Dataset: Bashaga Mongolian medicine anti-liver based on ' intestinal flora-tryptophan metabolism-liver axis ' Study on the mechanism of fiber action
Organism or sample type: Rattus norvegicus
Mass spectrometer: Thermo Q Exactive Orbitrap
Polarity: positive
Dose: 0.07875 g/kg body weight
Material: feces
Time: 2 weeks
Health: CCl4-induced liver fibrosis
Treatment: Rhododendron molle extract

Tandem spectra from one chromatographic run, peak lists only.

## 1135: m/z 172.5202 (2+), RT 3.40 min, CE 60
51.9409  3, 55.0551  8, 55.9353  23, 56.9657  4, 65.0393  3,
67.9356  6, 70.0659  14, 71.9301  76, 72.9379  68, 84.0815  7,
88.0762  17, 89.9404  47, 90.9038  100, 90.9483  18, 91.0547  3,
92.0502  6, 97.0083  7, 98.0968  4, 107.9509  41, 108.9143  10,
113.9639  21, 116.0496  8, 125.9612  52, 126.0917  9, 128.9508  6,
130.9665  24, 131.1628  13, 131.9300  10, 131.9747  12, 147.0152  3,
148.0392  10, 148.9771  57, 149.9405  40, 161.0122  3, 161.0471  10,
162.0551  17

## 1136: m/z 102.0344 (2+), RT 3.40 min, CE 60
56.9657  100, 58.0660  6, 58.5054  5, 60.0453  2, 61.0405  4,
67.5107  27, 70.0132  2, 76.5159  21, 79.0186  20, 85.5211  2,
88.0238  18, 97.0081  4

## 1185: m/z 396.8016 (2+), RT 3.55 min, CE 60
69.0707  20, 79.0549  13, 96.0813  23, 97.0654  3, 113.1077  8,
114.0917  100, 115.0951  4, 209.1651  6

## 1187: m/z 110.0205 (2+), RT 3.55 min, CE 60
55.9354  3, 72.9379  20, 77.9995  4, 87.0047  100, 87.5060  6,
88.0050  2, 90.9482  10, 96.0098  22, 97.0100  3, 98.5128  6,
113.9640  75, 115.9644  2, 131.9743  27

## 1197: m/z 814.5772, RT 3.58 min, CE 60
74.8898  2, 95.9365  3, 283.8726  3, 482.4919  3, 814.5751  100

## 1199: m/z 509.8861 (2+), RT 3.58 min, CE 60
79.0550  10, 96.0813  26, 97.0652  2, 113.1077  10, 114.0917  100,
115.0951  4, 209.1649  11, 226.1910  4, 227.1752  3, 228.1592  8,
322.2485  4, 339.2747  2, 341.2435  4, 435.3329  3, 500.8817  2,
548.4125  2, 565.4424  3, 566.4342  3, 678.5252  3, 679.5244  2

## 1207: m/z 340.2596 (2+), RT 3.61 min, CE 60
55.0551  3, 69.0707  15, 79.0550  11, 92.3054  2, 96.0813  20,
113.1078  6, 114.0917  100, 115.0950  5, 209.1650  6, 227.1755  2,
228.1593  2, 322.2484  3, 453.3448  2

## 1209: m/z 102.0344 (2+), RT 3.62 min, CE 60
56.9657  100, 58.0660  7, 58.5054  5, 61.0405  3, 67.5107  25,
76.5159  22, 79.0186  19, 85.5211  2, 88.0238  19, 92.3055  2,
97.0083  3

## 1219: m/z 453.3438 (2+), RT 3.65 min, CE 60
69.0707  16, 79.0550  11, 96.0813  24, 97.0651  3, 110.0716  3,
113.1077  8, 114.0917  100, 115.0952  4, 209.1649  9, 226.1911  3,
227.1752  3, 228.1594  5, 322.2487  3, 435.3344  2, 548.4137  2,
565.4437  3

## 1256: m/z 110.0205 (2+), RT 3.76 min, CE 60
55.9353  2, 72.9379  20, 75.4968  2, 77.9991  4, 87.0047  100,
87.5064  6, 88.0050  2, 90.9483  11, 96.0098  24, 97.0102  3,
98.5126  12, 113.9640  76, 114.9679  3, 115.9646  2, 131.9744  31,
154.9899  2

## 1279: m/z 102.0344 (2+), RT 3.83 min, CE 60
56.9657  100, 58.0660  9, 58.5054  6, 61.0405  3, 67.5107  24,
70.0130  2, 74.0973  2, 76.5159  26, 79.0186  16, 85.5211  4,
88.0238  21, 97.0082  2

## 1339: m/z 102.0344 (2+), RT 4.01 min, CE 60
56.9657  100, 58.0660  10, 58.5053  6, 61.0405  4, 67.5107  29,
70.0133  3, 76.5159  23, 79.0186  18, 85.5213  2, 88.0238  23,
92.3027  4, 97.0080  2

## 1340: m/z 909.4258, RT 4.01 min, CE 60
93.0028  5, 195.9020  5, 267.9539  5, 289.1537  6, 643.2623  72,
909.4283  100

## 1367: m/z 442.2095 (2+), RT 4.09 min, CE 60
67.0551  4, 70.0660  3, 72.0815  19, 79.0550  5, 81.0706  4,
91.0547  9, 92.3038  4, 93.0707  4, 94.0417  10, 95.0497  4,
95.0862  3, 105.0704  5, 107.0860  3, 115.0868  4, 117.0338  4,
119.0858  4, 122.0365  18, 137.0598  100, 138.0632  6, 160.0337  3,
247.1215  3, 250.1437  4, 255.6333  7, 264.1464  4, 265.0495  12,
267.1700  5, 293.0452  3, 308.0675  14, 351.0858  7, 439.1878  4

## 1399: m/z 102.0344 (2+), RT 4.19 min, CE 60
56.9657  100, 58.0660  11, 58.5055  4, 60.0452  3, 61.0405  4,
67.5107  23, 76.5159  23, 79.0186  18, 88.0238  23, 97.0081  2

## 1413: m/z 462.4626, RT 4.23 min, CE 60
57.0708  6, 91.0550  2, 105.0703  2, 116.1438  21, 200.2374  100

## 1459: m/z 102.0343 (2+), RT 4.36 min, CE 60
56.9657  100, 58.0660  11, 58.5054  4, 60.0453  3, 61.0405  4,
67.5107  25, 76.5159  20, 79.0186  17, 85.5211  3, 88.0238  22,
92.3063  2

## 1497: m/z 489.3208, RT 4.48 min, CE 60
53.0394  10, 55.0551  44, 67.0550  63, 69.0707  11, 79.0550  44,
81.0706  59, 91.0548  89, 93.0705  75, 95.0497  37, 95.0861  44,
105.0702  100, 107.0861  59, 109.0652  11, 109.1012  11, 117.0702  28,
119.0859  93, 121.1013  35, 128.0625  13, 129.0700  40, 131.0854  46,
133.1013  26, 142.0778  27, 143.0852  28, 145.1010  49, 147.1171  13,
149.0961  29, 155.0855  24, 156.0934  12, 157.1014  27, 159.1167  30,
161.1327  13, 171.1170  23, 173.1325  23, 175.1479  12, 185.1329  26,
489.3176  53

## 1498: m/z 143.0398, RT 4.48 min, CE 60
56.9657  100, 60.9586  3, 60.9873  4, 70.0132  5, 78.9978  9,
79.0186  52, 84.9602  2, 88.0238  49, 97.0081  40, 97.0289  5,
120.0239  25, 128.0622  5

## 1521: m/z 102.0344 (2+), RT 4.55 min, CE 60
56.9657  100, 58.0660  11, 58.5055  4, 60.0453  2, 61.0405  4,
67.5107  27, 76.5159  18, 79.0186  19, 85.5211  2, 88.0238  22,
97.0289  2, 99.5317  2

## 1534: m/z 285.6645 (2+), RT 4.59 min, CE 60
55.0551  13, 56.9657  100, 57.0707  6, 67.0551  23, 79.0549  20,
81.0705  24, 85.0653  3, 91.0548  16, 92.3053  5, 93.0702  11,
95.0860  13, 97.9913  3, 103.1295  3, 105.0702  17, 107.0860  6,
109.1013  5, 119.0858  7, 121.1019  4, 131.0856  5, 133.1016  4,
143.0858  5, 197.1087  4, 200.1145  4, 205.9979  3, 206.1146  12,
215.1196  19, 215.6215  4, 224.1242  39, 224.6262  5, 233.1287  20,
240.2312  13, 242.1351  6, 251.1413  5, 254.1633  3, 309.8831  3,
355.8053  3

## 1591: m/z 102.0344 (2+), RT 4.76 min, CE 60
56.9657  100, 58.0661  11, 58.5056  5, 61.0405  3, 67.5107  23,
76.5159  25, 79.0186  16, 85.5211  3, 88.0238  24, 92.3054  3

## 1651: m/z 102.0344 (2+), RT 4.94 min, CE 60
56.9657  100, 58.0660  12, 58.5055  4, 60.0453  3, 61.0405  3,
67.5107  26, 76.5159  24, 79.0185  16, 88.0238  19

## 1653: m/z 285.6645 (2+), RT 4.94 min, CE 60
55.0551  13, 56.9657  100, 57.0708  15, 57.9356  3, 67.0551  21,
69.0707  4, 71.0862  3, 74.9761  3, 79.0550  12, 81.0705  23,
85.0656  8, 91.0549  13, 92.3024  8, 93.0706  13, 95.0860  11,
105.0704  15, 107.0859  8, 109.1017  4, 115.9646  4, 117.0700  3,
119.0859  4, 128.0630  3, 131.0857  4, 133.1016  3, 143.0855  5,
145.1005  4, 206.1144  7, 215.1188  16, 215.6203  4, 224.1246  23,
224.6254  7, 233.1286  15, 235.6331  8, 240.2324  18, 242.1355  10,
363.1838  9

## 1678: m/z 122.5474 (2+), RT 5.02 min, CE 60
56.9657  100, 58.5054  8, 67.5107  32, 70.0134  8, 76.5159  19,
79.0186  65, 79.5205  2, 88.0238  47, 88.5257  2, 90.5265  9,
97.0289  2, 99.5317  5, 100.0248  2, 107.0735  3

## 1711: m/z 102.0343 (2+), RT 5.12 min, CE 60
56.9657  100, 58.0660  13, 58.5055  5, 60.0453  3, 61.0406  5,
67.5107  21, 76.5159  22, 79.0186  16, 88.0238  16

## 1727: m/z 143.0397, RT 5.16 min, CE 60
56.9657  100, 60.9585  3, 70.0133  7, 78.9977  5, 79.0186  59,
88.0238  51, 97.0081  23, 97.0288  4, 120.0238  13, 128.0623  2

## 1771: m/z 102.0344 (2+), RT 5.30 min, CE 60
56.9657  100, 58.0660  16, 58.5054  4, 60.0453  3, 61.0405  2,
67.5106  24, 76.5159  27, 79.0185  20, 85.5210  3, 88.0237  22

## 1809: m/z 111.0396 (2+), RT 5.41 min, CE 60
55.0186  3, 55.0551  11, 56.9656  11, 57.9357  15, 69.0708  2,
70.9585  3, 72.9378  5, 74.9381  3, 76.4969  3, 76.5159  3,
81.6449  2, 83.0500  3, 87.0047  19, 87.5057  13, 88.0049  97,
88.5032  19, 88.7047  2, 89.0026  19, 90.9482  3, 92.3031  9,
96.0097  3, 97.0100  100, 98.0076  16, 99.5127  15, 106.0150  11,
108.5179  5, 113.9639  22, 114.9666  3, 115.9644  92, 116.9721  33,
117.9598  16, 118.9675  5, 131.9743  5, 133.9747  27, 135.9703  5

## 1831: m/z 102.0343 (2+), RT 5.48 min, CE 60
56.9657  100, 58.0661  12, 58.5055  5, 60.0453  4, 61.0406  3,
67.5107  24, 76.5159  22, 79.0187  15, 85.5211  5, 88.0238  19
